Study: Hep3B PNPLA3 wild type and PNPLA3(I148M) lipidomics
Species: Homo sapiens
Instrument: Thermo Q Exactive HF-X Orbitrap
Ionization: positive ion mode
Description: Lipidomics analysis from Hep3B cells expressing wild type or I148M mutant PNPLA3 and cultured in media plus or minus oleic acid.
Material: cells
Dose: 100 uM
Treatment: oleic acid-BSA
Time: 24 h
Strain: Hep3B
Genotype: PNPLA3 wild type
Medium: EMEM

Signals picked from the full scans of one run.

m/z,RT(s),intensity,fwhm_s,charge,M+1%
1054.708,940,5.9e5,5,-,-
1110.787,940,5.7e5,5,-,-
669.629,941,4.7e6,12,1,48
686.656,941,3.8e6,12,1,49
771.638,941,1.7e6,7,-,-
652.623,941,6.6e5,6,-,-
1481.273,942,2.9e6,5,1,98
610.591,942,1.8e6,5,1,44
649.661,942,1.5e6,12,1,64
798.637,942,7.1e5,35,-,-
1460.295,942,6.1e5,4,-,-
792.671,943,7.8e6,5,1,51
832.661,943,7.0e6,7,1,50
748.621,943,5.6e6,19,1,52
570.457,943,2.1e6,345,-,-
795.673,943,1.8e6,15,1,45
446.833,943,1.1e6,13,2,45
203.423,943,9.6e5,13,-,-
608.598,943,6.5e5,4,-,-
770.604,943,6.4e5,18,-,-
386.342,943,5.8e5,12,-,-
594.582,944,5.4e6,5,-,-
577.575,944,2.3e6,6,-,-
833.159,944,1.6e6,9,-,-
819.694,944,1.3e6,15,1,58
1645.341,944,1.1e6,4,1,104
729.688,944,8.0e5,8,-,-
688.662,944,5.6e5,10,-,-
814.619,945,1.8e6,18,1,36
214.375,945,1.2e6,18,-,-
916.677,945,1.2e6,13,1,59
203.417,945,1.2e6,15,-,-
814.570,945,9.4e5,12,-,-
1231.012,945,9.4e5,5,2,126
1243.512,945,7.9e5,7,-,-
1626.363,945,4.1e6,7,1,89
774.638,945,2.4e6,22,1,51
897.635,945,1.4e6,12,1,63
1242.006,945,1.1e6,8,2,180
1239.496,945,7.4e5,6,-,-
203.668,945,6.1e5,18,-,-
813.774,946,5.8e6,13,1,53
806.940,946,2.8e6,10,-,-
820.510,946,2.8e6,10,-,-
813.800,946,2.3e6,12,1,53
1648.342,946,2.2e6,6,1,94
807.933,946,1.5e6,9,-,-
836.170,946,1.5e6,13,-,-
821.526,946,1.5e6,10,-,-
426.319,946,1.4e6,9,2,51
813.825,946,1.2e6,9,-,-
825.173,946,8.8e5,11,-,-
971.641,946,8.0e5,20,-,-
1243.009,947,1.8e6,8,-,-
853.642,947,1.2e6,21,-,-
857.720,947,1.1e6,13,1,61
688.586,947,5.9e5,3,-,-
903.653,948,1.8e6,13,1,60
813.542,949,9.7e5,10,3,74
1613.292,949,7.7e5,8,1,101
818.696,949,6.0e5,15,-,-
633.580,950,1.7e6,8,1,55
796.585,950,1.5e6,8,1,56
939.847,950,1.4e6,9,1,59
822.597,950,1.1e6,8,1,68
813.568,950,9.9e5,8,-,-
1587.281,950,9.8e5,7,1,111
1444.202,950,7.6e5,4,1,90
659.597,951,1.1e6,11,1,45
1455.255,952,9.2e5,5,1,94
1470.219,952,8.3e5,5,1,87
1122.787,953,5.5e6,6,1,69
668.593,953,2.4e6,7,1,46
848.613,953,2.3e6,6,1,50
647.616,953,2.2e6,6,-,-
748.584,953,1.4e6,7,1,48
1139.814,953,1.2e6,6,1,55
1355.878,953,9.3e5,4,1,56
1144.770,953,8.5e5,7,1,78
1277.133,953,8.5e5,5,-,-
673.522,953,7.1e5,7,1,46
659.513,953,6.8e5,157,-,-
353.305,953,5.6e5,7,-,-
664.635,954,3.0e6,5,-,-
652.588,954,2.5e6,6,1,44
658.551,954,1.9e6,5,1,41
657.543,954,1.9e6,5,-,-
647.561,954,1.0e6,4,-,-
584.576,954,9.6e5,5,-,-
1262.170,954,9.4e5,4,1,99
783.571,954,7.0e5,59,-,-
1365.898,954,6.3e5,4,1,77
766.655,954,5.8e6,5,1,41
664.588,954,4.8e6,6,-,-
669.543,954,3.2e6,4,1,35
690.603,954,3.1e6,6,1,48
872.640,954,1.2e6,9,1,46
685.517,954,1.1e6,5,1,57
1251.117,954,8.2e5,5,1,75
808.583,954,8.0e5,41,-,-
327.289,954,6.5e5,7,-,-
806.648,955,5.0e6,6,1,53
631.527,955,2.0e6,7,1,39
626.572,955,1.7e6,7,1,47
695.559,955,1.3e6,5,1,50
339.289,955,8.1e5,10,1,30
591.535,955,6.5e5,6,-,-
647.502,955,6.0e5,8,-,-
1418.187,955,5.8e5,5,1,72
512.416,956,1.1e6,313,-,-
688.520,956,9.4e5,37,-,-
1178.813,956,7.5e5,5,1,74
824.652,957,4.8e6,18,1,49
838.630,957,3.3e6,21,1,47
721.574,957,2.2e6,6,1,68
716.619,958,5.6e6,5,1,51
737.547,958,9.8e5,5,1,44
839.700,959,6.6e6,17,1,51
864.646,959,2.8e6,15,1,55
877.642,960,8.8e5,12,1,78
781.247,960,7.7e5,8,-,-
794.169,960,7.6e5,15,-,-
876.646,961,8.9e5,6,-,-
826.664,961,6.3e5,21,-,-
806.606,963,6.0e5,8,-,-
861.683,963,7.6e5,13,-,-
850.669,964,3.1e6,21,1,52
666.638,964,9.1e5,4,1,47
790.631,965,7.1e6,19,1,44
868.679,966,1.7e6,35,1,58
892.679,967,2.7e6,16,1,59
615.580,968,1.0e6,11,-,-
593.598,969,5.0e6,12,1,39
1339.883,969,4.1e6,6,1,71
678.651,969,3.1e6,5,1,41
1356.910,969,2.5e6,6,1,70
1361.865,969,1.6e6,6,1,65
672.569,969,1.6e6,5,1,38
960.736,970,7.5e5,7,1,58
1152.798,970,2.8e6,6,1,69
810.684,970,2.5e6,5,1,55
832.664,970,1.6e6,5,1,61
1005.856,972,1.1e6,38,-,-
794.641,972,6.9e5,25,-,-
598.592,972,6.6e5,8,1,44
716.620,972,6.5e5,6,-,-
721.577,972,5.7e5,5,-,-
1162.819,973,2.1e6,5,1,66
690.603,973,1.4e6,5,1,54
695.559,973,1.2e6,5,1,56
669.543,975,1.4e6,5,1,47
742.635,975,1.0e6,6,1,73
664.587,976,1.2e6,6,-,-
725.687,977,7.9e5,39,-,-
838.683,978,1.2e6,12,-,-
707.491,978,7.4e5,28,1,39
813.613,978,6.7e5,14,-,-
792.672,979,3.3e6,14,1,76
819.686,979,1.2e6,10,1,49
1028.918,979,9.5e5,27,-,-
814.622,979,6.1e5,4,-,-
630.580,980,3.3e6,9,1,38
608.598,980,3.2e6,11,-,-
837.679,980,2.6e6,12,-,-
766.656,980,2.3e6,11,1,55
797.626,980,2.3e6,11,1,46
771.611,980,1.5e6,9,1,65
591.590,980,1.4e6,11,1,23
682.611,980,8.4e5,5,-,-
652.634,980,7.6e5,9,1,48
813.596,980,6.8e5,11,-,-
1007.288,980,6.7e5,7,-,-
813.774,980,6.6e5,22,-,-
642.619,980,6.5e5,5,1,52
980.278,981,6.3e6,6,1,92
660.629,981,9.7e5,7,1,60
1008.290,981,7.9e5,6,1,89
493.389,981,6.2e5,13,1,38
800.616,982,1.2e6,9,1,48
508.545,982,9.6e5,6,1,35
866.663,982,6.9e5,16,-,-
747.665,982,6.2e5,23,-,-
739.573,982,6.0e5,27,-,-
1027.913,983,1.2e6,31,-,-
572.577,984,8.3e5,6,1,48
590.587,985,3.0e6,11,-,-
609.601,985,1.3e6,12,-,-
716.619,985,1.2e6,9,-,-
721.575,985,7.4e5,5,1,60
939.849,986,3.8e6,7,1,68
852.644,986,1.1e6,6,1,65
990.745,986,9.8e5,9,1,66
956.875,986,7.9e5,7,1,74
846.622,987,1.3e6,19,1,55
815.637,987,8.2e5,19,-,-
919.880,987,7.8e5,7,1,64
663.521,987,7.6e5,5,-,-
313.274,988,8.2e6,5,1,21
1289.157,988,3.3e6,7,1,94
274.274,988,2.9e6,226,-,-
985.881,988,2.4e6,165,-,-
1118.792,988,1.9e6,5,1,63
841.715,988,1.4e6,13,1,69
723.510,988,8.4e5,25,1,45
1310.088,988,7.5e5,7,1,111
214.375,988,6.3e5,6,-,-
1153.830,988,7.8e6,5,1,67
1158.785,988,3.5e6,6,1,64
632.633,988,2.1e6,5,1,51
282.279,988,9.4e5,100,-,-
1315.173,989,6.0e6,5,1,102
649.577,989,3.9e6,5,1,47
693.614,989,1.6e6,6,-,-
832.621,989,1.5e6,6,1,48
791.691,989,1.2e6,17,-,-
1336.101,989,1.2e6,5,1,92
703.655,989,8.2e5,43,-,-
722.630,989,7.7e5,5,1,53
739.544,989,6.8e5,5,-,-
681.484,989,6.0e5,56,-,-
695.641,989,5.9e5,4,-,-
1000.765,989,5.8e5,6,1,71
648.629,990,3.9e6,5,1,47
293.284,990,6.3e5,5,-,-
733.526,990,5.9e5,4,1,51
798.682,991,7.0e6,6,1,51
630.618,991,3.0e6,6,1,48
780.671,991,2.0e6,5,1,57
820.662,991,1.1e6,7,1,61
1305.165,991,5.8e5,4,-,-
214.372,991,5.6e5,10,-,-
614.572,992,8.1e6,5,1,41
579.535,992,3.5e6,5,1,45
619.527,993,5.5e6,5,1,40
1242.081,993,5.3e6,5,1,76
790.687,993,4.5e6,17,-,-
656.595,993,2.3e6,5,-,-
635.501,993,1.7e6,5,1,51
830.708,993,1.6e6,5,1,42
1216.065,993,1.5e6,5,1,74
1237.126,993,1.4e6,5,1,93
537.535,993,1.1e6,193,-,-
623.561,993,1.0e6,5,-,-
678.650,993,9.0e5,5,-,-
965.864,993,7.8e5,8,1,79
678.603,993,6.2e5,5,1,53
661.517,994,6.7e6,6,1,49
1263.142,994,2.3e6,6,1,87
1279.150,994,8.0e5,5,1,86
1284.069,995,8.5e5,6,1,74
732.590,996,1.0e6,7,1,35
826.631,997,7.6e5,7,1,53
217.105,997,6.5e5,46,-,-
697.574,999,1.6e6,5,1,42
713.550,999,5.6e5,4,-,-
692.619,999,2.2e6,7,1,51
758.606,999,1.9e6,8,1,41
602.585,999,5.7e5,5,1,51
580.603,1000,3.1e6,5,1,48
986.885,1000,6.9e5,48,-,-
1345.197,1000,5.6e5,5,1,88
684.612,1001,1.6e6,81,-,-
684.651,1001,7.8e5,5,-,-
622.613,1001,6.2e5,5,1,56
1296.250,1002,5.8e6,5,1,90
686.585,1002,5.2e6,6,1,45
676.671,1002,1.2e6,7,1,55
1302.248,1002,1.2e6,5,1,86
643.830,1002,8.4e5,4,-,-
653.482,1002,7.1e5,5,-,-
706.681,1002,6.9e5,6,-,-
214.376,1002,6.7e5,8,-,-
1341.296,1002,6.3e5,4,1,57
833.708,1002,5.7e5,11,-,-
600.608,1002,5.7e5,5,-,-
612.608,1003,4.5e6,6,1,49
974.750,1003,4.1e6,5,1,66
264.268,1003,1.7e6,5,-,-
654.611,1003,1.1e6,7,1,51
654.640,1003,9.0e5,7,1,50
777.780,1003,8.4e5,5,-,-
707.703,1003,7.1e5,6,1,60
826.668,1004,7.3e5,44,-,-
856.679,1004,6.4e5,17,1,57
808.621,1006,1.9e6,5,1,52
989.862,1006,1.8e6,6,1,73
838.631,1006,1.6e6,7,1,55
947.911,1007,3.6e6,6,1,62
823.666,1007,2.6e6,15,1,49
1011.917,1007,2.2e6,7,1,90
810.682,1008,5.7e5,6,-,-
246.101,1009,1.2e6,232,-,-
760.621,1009,7.8e5,6,1,38
707.491,1009,6.6e5,56,1,36
838.712,1010,1.8e6,6,1,62
820.704,1010,6.6e5,5,-,-
860.693,1010,6.3e5,5,1,54
628.600,1012,2.3e6,6,1,43
650.657,1012,1.6e6,5,1,41
666.652,1013,5.6e6,7,1,40
660.569,1013,1.8e6,5,1,49
1266.202,1013,1.3e6,5,1,80
586.592,1013,1.1e6,5,1,44
634.613,1013,6.7e5,5,-,-
264.268,1013,5.8e5,5,-,-
674.645,1014,1.6e6,6,1,46
696.626,1015,1.2e6,6,1,48
656.634,1015,1.1e6,6,1,42
671.559,1015,9.8e5,6,1,50
697.661,1015,6.6e5,6,1,59
714.690,1015,6.5e5,7,1,67
1102.805,1017,9.8e5,11,1,77
828.648,1018,8.2e6,7,1,50
723.601,1018,4.4e6,156,-,-
1054.297,1018,3.3e6,6,1,94
800.651,1018,8.4e5,19,-,-
850.629,1018,6.3e5,6,1,47
1027.911,1019,1.1e6,161,1,90
662.645,1020,1.1e6,6,-,-
636.629,1020,8.6e5,6,-,-
644.632,1020,6.5e5,6,-,-
708.610,1022,1.4e6,28,1,28
751.564,1022,6.8e5,7,1,67
876.646,1023,1.9e6,7,1,52
707.606,1023,1.8e6,162,-,-
834.679,1024,6.8e6,5,1,47
794.687,1024,5.8e6,5,1,56
633.635,1024,1.4e6,7,1,20
692.666,1027,7.8e6,5,1,45
686.585,1027,3.0e6,5,1,41
1318.233,1027,2.2e6,5,1,106
612.608,1027,1.4e6,5,1,52
863.699,1027,9.8e5,17,1,60
654.638,1027,9.4e5,5,1,58
1296.251,1027,7.0e5,5,1,106
802.632,1028,4.7e6,7,1,52
876.685,1028,1.2e6,24,1,62
724.605,1031,2.3e6,157,-,-
729.660,1031,2.6e6,186,-,-
1028.789,1032,1.0e6,9,1,76
662.645,1034,2.1e6,6,1,56
684.625,1034,1.9e6,4,-,-
644.634,1034,1.5e6,6,1,55
706.681,1034,7.3e5,6,1,44
844.679,1035,7.2e6,20,1,53
776.653,1035,2.3e6,20,1,54
727.564,1035,1.3e6,12,1,56
624.628,1035,9.4e5,5,1,51
722.610,1035,5.9e5,13,-,-
802.672,1037,1.9e6,13,1,45
797.690,1038,6.5e5,13,1,49
872.701,1039,1.7e6,16,1,25
650.642,1039,1.1e6,5,1,63
892.676,1039,9.1e5,12,1,54
821.708,1040,7.3e5,13,1,49
878.659,1040,6.8e5,5,1,66
822.554,1040,6.6e5,11,-,-
808.932,1040,6.5e5,11,-,-
1011.917,1040,4.8e6,6,1,77
984.905,1040,4.6e6,4,1,95
989.861,1040,3.1e6,7,1,73
698.608,1040,8.8e5,11,-,-
905.670,1040,8.0e5,14,1,72
1025.931,1040,6.9e5,6,-,-
973.658,1040,6.2e5,12,-,-
815.609,1041,1.2e6,16,-,-
1026.947,1041,8.4e5,6,-,-
947.911,1042,5.7e6,7,1,60
802.631,1042,3.2e6,8,1,41
703.567,1042,1.2e6,11,1,56
696.593,1042,7.5e5,6,1,48
852.684,1043,3.4e6,20,1,48
369.351,1043,2.0e6,8,1,30
701.548,1043,1.0e6,5,-,-
725.616,1043,1.0e6,11,1,39
920.709,1043,5.8e5,15,-,-
1164.834,1044,1.3e6,6,1,72
642.615,1044,7.3e5,4,1,46
668.654,1044,6.6e5,6,1,51
680.666,1045,3.2e6,6,-,-
699.604,1045,1.9e6,146,-,-
878.700,1045,7.9e5,31,1,55
675.587,1045,6.1e5,9,1,39
819.666,1046,6.0e5,22,1,43
828.645,1047,8.5e5,5,1,43
269.226,1047,2.2e6,9,1,23
1129.317,1047,1.8e6,4,1,94
1128.314,1047,1.5e6,4,-,-
624.628,1047,8.1e5,5,1,49
818.663,1048,1.2e6,20,-,-
1283.157,1049,7.6e6,6,1,87
668.618,1049,3.6e6,6,1,55
673.574,1049,2.5e6,6,1,63
1310.167,1049,2.0e6,6,1,109
1288.112,1049,1.6e6,7,1,95
689.549,1049,8.0e5,4,1,44
633.582,1049,7.7e5,5,1,39
313.274,1049,7.1e5,5,-,-
699.589,1050,6.5e6,6,1,52
1246.162,1050,2.6e6,6,1,84
